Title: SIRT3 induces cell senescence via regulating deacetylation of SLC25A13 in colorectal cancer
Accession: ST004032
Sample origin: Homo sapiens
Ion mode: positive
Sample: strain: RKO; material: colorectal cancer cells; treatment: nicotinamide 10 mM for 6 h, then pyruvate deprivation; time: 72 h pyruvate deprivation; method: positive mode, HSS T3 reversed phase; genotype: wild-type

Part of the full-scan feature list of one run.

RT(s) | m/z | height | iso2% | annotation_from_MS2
4 | 89.0599 | 2.4e7 | - |
7 | 141.9580 | 5.1e7 | - |
7 | 182.9844 | 4.0e7 | - |
7 | 113.9635 | 3.2e7 | - |
7 | 159.9685 | 3.0e7 | - |
7 | 90.9479 | 1.9e7 | - |
7 | 99.0805 | 1.3e7 | - |
7 | 131.9738 | 6.0e6 | - |
8 | 84.0811 | 6.6e7 | - |
15 | 115.1116 | 1.3e7 | - |
17 | 145.0490 | 6.4e6 | - | C6H9O4+
23 | 89.0599 | 2.4e7 | - |
27 | 99.0805 | 1.3e7 | - |
31 | 145.0490 | 5.6e6 | - | C6H9O4+
32 | 84.0811 | 5.2e7 | - |
38 | 89.0599 | 2.3e7 | - |
41 | 84.0811 | 4.8e7 | - |
44 | 145.0490 | 6.9e6 | - | C6H9O4+
44 | 84.0447 | 6.5e6 | - |
52 | 84.0811 | 4.7e7 | - |
56 | 130.0495 | 6.7e6 | - |
58 | 89.0599 | 2.2e7 | - |
60 | 105.0033 | 4.7e7 | - |
60 | 86.9930 | 2.3e7 | - |
63 | 84.0811 | 3.7e7 | - |
64 | 145.0490 | 7.4e6 | - |
65 | 105.0033 | 1.2e8 | 15 |
65 | 128.0189 | 8.6e7 | 14 |
65 | 86.9930 | 5.4e7 | 14 |
65 | 110.0086 | 2.3e7 | 13 |
65 | 123.0136 | 1.9e7 | 16 |
65 | 106.0041 | 1.6e7 | - |
65 | 132.9978 | 1.5e7 | 13 |
65 | 146.0293 | 1.2e7 | 13 |
65 | 129.0197 | 1.1e7 | 3 |
65 | 145.0340 | 1.1e7 | 9 |
65 | 151.0347 | 1.0e7 | 15 |
65 | 218.9827 | 9.8e6 | 29 |
65 | 151.0082 | 9.8e6 | 14 |
65 | 161.0289 | 8.3e6 | 14 |
